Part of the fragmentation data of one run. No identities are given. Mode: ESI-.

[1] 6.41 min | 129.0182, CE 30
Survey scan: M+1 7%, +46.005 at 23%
55.0177|723 57.0333|999 67.0178|638 114.0655|493

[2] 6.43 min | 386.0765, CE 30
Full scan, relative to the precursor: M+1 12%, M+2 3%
194.0487|999

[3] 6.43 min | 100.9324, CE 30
59.0126|45 73.0283|69 100.9324|999

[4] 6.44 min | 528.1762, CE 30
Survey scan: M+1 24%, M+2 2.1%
194.0488|999 212.7611|59

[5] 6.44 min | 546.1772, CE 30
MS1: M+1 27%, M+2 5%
194.0487|999

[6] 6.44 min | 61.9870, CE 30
61.9870|999

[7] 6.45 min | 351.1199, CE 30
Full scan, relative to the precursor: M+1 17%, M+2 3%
127.0503|160 128.0343|102 145.0610|131 164.0471|375 171.0405|121 179.0707|999 205.0502|269 234.0771|71 277.0832|173 291.0989|94 292.1068|339 307.1303|153 333.1093|161 351.1201|683

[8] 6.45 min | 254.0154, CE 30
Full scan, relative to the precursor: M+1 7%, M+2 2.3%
61.9870|999

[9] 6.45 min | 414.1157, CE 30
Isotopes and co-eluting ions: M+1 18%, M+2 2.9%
61.9870|999 164.0469|57 179.0707|217 205.0500|65 213.0131|58 292.1066|64 333.1096|45 351.1200|546

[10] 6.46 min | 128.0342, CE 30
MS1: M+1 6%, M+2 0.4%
51.0413|10 82.0287|13 90.0560|10 128.0342|999

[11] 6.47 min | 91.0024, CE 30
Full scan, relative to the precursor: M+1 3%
53.4818|788 54.7212|823 56.3090|999 56.3587|866 57.7792|891 62.6276|875 67.2479|882 69.7247|820 79.1704|801 84.4227|791

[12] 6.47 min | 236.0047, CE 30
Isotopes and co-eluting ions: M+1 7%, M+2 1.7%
61.9870|999 142.9973|96

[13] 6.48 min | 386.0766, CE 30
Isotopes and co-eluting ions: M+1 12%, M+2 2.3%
194.0487|999

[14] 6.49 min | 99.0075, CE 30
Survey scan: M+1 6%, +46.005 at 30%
71.0126|999 78.9641|59 99.0072|88

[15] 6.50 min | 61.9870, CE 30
61.9870|999

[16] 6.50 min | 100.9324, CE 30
59.0127|50 73.0283|69 100.9323|999

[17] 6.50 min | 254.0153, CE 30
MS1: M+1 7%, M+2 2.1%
61.9870|999

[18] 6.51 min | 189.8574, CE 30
61.9869|144 143.8642|999 161.8750|428 189.8577|142

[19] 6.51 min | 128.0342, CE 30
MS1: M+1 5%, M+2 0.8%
82.0286|15 84.2823|11 91.0883|10 107.6786|10 128.0342|999

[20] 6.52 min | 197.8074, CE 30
61.9871|43 160.8412|317 162.8383|902 197.8075|999

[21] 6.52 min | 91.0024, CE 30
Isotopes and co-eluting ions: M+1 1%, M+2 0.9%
70.2932|999 72.1544|957

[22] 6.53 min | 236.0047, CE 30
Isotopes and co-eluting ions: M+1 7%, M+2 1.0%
61.9870|999 142.9977|103

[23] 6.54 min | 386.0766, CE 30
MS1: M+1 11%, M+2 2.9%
194.0487|999

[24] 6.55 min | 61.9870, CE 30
61.9870|999

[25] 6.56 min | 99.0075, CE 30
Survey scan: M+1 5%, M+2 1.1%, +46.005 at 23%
71.0126|999 99.0077|57

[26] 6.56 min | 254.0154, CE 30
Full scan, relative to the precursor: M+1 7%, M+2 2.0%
61.9870|999 217.8498|91

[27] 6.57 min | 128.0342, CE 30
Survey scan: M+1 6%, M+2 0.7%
82.0286|31 97.9592|10 128.0342|999

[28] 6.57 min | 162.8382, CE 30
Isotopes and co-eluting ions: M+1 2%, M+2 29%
119.0487|8 162.8383|999

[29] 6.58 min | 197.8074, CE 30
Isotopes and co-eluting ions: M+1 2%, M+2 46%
160.8414|303 162.8383|818 197.8075|999

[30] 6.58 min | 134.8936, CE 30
99.9246|17 134.8936|999

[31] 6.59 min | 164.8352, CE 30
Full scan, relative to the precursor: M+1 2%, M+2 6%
75.0076|22 87.0076|9 105.0180|8 121.9983|11 150.0279|11 164.8359|999

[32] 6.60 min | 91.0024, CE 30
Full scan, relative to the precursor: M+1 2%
80.6037|999 80.6089|792

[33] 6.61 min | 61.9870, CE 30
61.9870|999

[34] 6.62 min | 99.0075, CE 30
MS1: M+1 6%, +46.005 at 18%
71.0125|999 99.0072|93

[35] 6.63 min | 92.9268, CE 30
50.9057|30 51.2632|29 54.5404|29 59.5402|39 62.4939|32 70.4610|33 78.4883|31 91.0690|35 92.9268|999

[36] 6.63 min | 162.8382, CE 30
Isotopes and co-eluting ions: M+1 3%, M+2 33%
59.0125|14 103.0026|30 162.8384|999

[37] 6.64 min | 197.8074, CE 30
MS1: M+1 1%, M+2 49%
160.8414|320 162.8383|853 197.8075|999

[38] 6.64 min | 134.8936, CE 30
99.9246|18 134.8936|999

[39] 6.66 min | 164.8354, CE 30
75.0074|19 87.0076|14 105.0181|14 121.0285|6 121.9985|19 150.0276|8 164.8358|999

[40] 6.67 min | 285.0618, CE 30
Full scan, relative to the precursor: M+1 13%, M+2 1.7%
108.0205|215 109.0284|49 151.0391|19 152.0106|424 153.0184|348 285.0618|999

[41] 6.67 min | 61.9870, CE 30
61.9870|999

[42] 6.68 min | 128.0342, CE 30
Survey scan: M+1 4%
127.8693|54 128.0342|999

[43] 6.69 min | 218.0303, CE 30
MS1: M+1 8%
72.9918|999 100.0028|568 127.8694|41

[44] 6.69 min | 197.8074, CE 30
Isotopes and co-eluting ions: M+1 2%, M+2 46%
160.8414|369 162.8383|999 197.8075|928

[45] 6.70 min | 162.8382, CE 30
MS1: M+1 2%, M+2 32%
61.9870|9 162.8383|999

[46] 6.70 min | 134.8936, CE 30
99.9246|19 134.8936|999

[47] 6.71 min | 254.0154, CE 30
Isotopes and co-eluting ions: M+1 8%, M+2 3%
61.9870|999 217.8499|131

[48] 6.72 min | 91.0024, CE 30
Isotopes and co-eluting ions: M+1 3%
58.3302|922 59.6830|958 64.1296|899 65.9608|865 71.2793|918 81.9178|814 85.6573|999

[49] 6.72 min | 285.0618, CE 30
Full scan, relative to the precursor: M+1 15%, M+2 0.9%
108.0205|430 109.0284|98 152.0107|654 153.0184|468 285.0619|999

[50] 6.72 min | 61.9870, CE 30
61.9870|999

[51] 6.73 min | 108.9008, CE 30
74.9337|210 82.1041|218 108.9005|999

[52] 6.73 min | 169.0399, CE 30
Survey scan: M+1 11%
169.0054|13 169.0128|7 169.0400|999 169.0844|8

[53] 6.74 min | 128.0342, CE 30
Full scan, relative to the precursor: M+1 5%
82.0287|20 111.5995|15 128.0343|999

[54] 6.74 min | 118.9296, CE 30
73.3232|999

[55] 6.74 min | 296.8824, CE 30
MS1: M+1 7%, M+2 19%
128.9585|999

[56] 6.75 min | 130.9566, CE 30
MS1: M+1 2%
51.3888|748 54.3820|763 56.1869|717 57.8718|759 79.8281|999 103.9451|840 107.8616|945 113.3478|794

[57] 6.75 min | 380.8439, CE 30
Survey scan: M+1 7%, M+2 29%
128.9585|999

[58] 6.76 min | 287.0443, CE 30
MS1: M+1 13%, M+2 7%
116.0494|143 142.0656|41 159.0921|68 203.0822|999 241.0384|299

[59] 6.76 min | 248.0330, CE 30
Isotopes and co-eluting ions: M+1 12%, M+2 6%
72.0078|49 147.0442|224 164.0708|999

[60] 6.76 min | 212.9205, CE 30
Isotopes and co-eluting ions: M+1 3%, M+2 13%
64.9690|43 128.9585|999

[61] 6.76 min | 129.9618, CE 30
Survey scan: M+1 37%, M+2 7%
50.5363|976 89.6046|999 98.6846|870

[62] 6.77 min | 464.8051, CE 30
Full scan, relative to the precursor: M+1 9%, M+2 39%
128.9585|999

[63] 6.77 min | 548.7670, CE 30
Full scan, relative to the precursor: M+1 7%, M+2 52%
128.9585|999 212.9205|61 296.8820|57

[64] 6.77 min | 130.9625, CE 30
52.7083|899 62.8693|995 90.3172|916 117.7766|999

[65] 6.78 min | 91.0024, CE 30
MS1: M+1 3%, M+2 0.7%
56.6241|945 59.1462|999 70.0432|883

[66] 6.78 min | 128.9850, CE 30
51.2115|999 57.1884|991 61.7491|927 66.9420|954 106.5202|886 127.4657|936

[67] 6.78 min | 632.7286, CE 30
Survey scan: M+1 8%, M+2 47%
128.9585|999 212.9203|58 296.8823|150

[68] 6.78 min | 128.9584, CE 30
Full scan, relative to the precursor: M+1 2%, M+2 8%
52.2464|930 69.3156|809 100.6711|932 111.5058|999

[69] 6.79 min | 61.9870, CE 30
61.9870|999

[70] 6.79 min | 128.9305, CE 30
73.9550|999 81.8821|900 119.8471|867

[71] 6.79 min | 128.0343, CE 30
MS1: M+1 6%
82.0284|13 128.0343|999

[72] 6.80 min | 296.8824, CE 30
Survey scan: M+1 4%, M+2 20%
128.9585|999

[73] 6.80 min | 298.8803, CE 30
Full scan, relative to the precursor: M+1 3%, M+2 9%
128.9585|999 130.9562|433

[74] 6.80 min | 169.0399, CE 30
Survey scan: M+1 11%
50.9314|9 79.9219|9 144.5972|11 169.0399|999

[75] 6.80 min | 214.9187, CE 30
58.0124|84 105.9384|88 128.9585|987 130.9561|999

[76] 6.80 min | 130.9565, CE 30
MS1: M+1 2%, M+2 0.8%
98.8994|999 121.8399|934

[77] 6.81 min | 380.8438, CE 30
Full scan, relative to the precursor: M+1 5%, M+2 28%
128.9585|999

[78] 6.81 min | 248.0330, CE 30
147.0446|189 164.0709|999

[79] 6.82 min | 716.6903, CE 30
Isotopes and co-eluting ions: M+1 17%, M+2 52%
128.9585|999 212.9211|75 296.8823|199

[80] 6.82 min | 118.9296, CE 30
50.0413|900 66.2250|999 98.6952|917

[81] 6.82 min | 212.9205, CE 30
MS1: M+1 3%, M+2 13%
128.9585|999

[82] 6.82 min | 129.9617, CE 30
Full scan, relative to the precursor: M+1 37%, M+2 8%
56.7096|791 63.5607|743 85.5043|999 86.6459|880 89.0995|840 98.8202|868 111.0169|797

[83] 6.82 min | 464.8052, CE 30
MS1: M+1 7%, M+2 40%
128.9585|999

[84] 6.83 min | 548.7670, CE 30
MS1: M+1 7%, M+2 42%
128.9585|999 212.9203|66 296.8824|84

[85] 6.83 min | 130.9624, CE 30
50.7097|841 74.5723|999

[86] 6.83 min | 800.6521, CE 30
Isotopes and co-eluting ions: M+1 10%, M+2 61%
128.9585|999 212.9210|81 296.8825|204 380.8437|58

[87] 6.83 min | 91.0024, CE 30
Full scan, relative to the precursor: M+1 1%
66.5979|960 77.4169|999 79.5176|940

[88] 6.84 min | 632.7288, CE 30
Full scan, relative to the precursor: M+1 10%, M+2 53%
128.9585|999 212.9208|61 296.8823|149

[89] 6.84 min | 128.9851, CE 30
77.2919|906 85.5504|999

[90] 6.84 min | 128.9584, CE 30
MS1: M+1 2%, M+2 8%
54.5359|855 58.6561|999 91.5312|924

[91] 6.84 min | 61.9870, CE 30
61.9870|999

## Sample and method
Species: Arabidopsis thaliana
Mass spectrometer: Thermo Q Exactive HF hybrid Orbitrap
Preparation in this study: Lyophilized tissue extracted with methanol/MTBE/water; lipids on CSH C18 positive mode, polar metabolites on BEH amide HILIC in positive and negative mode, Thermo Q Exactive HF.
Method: HILIC amide, negative mode
Material: plant tissue
Dataset: Arabidopsis Nit1 knockout metabolomics
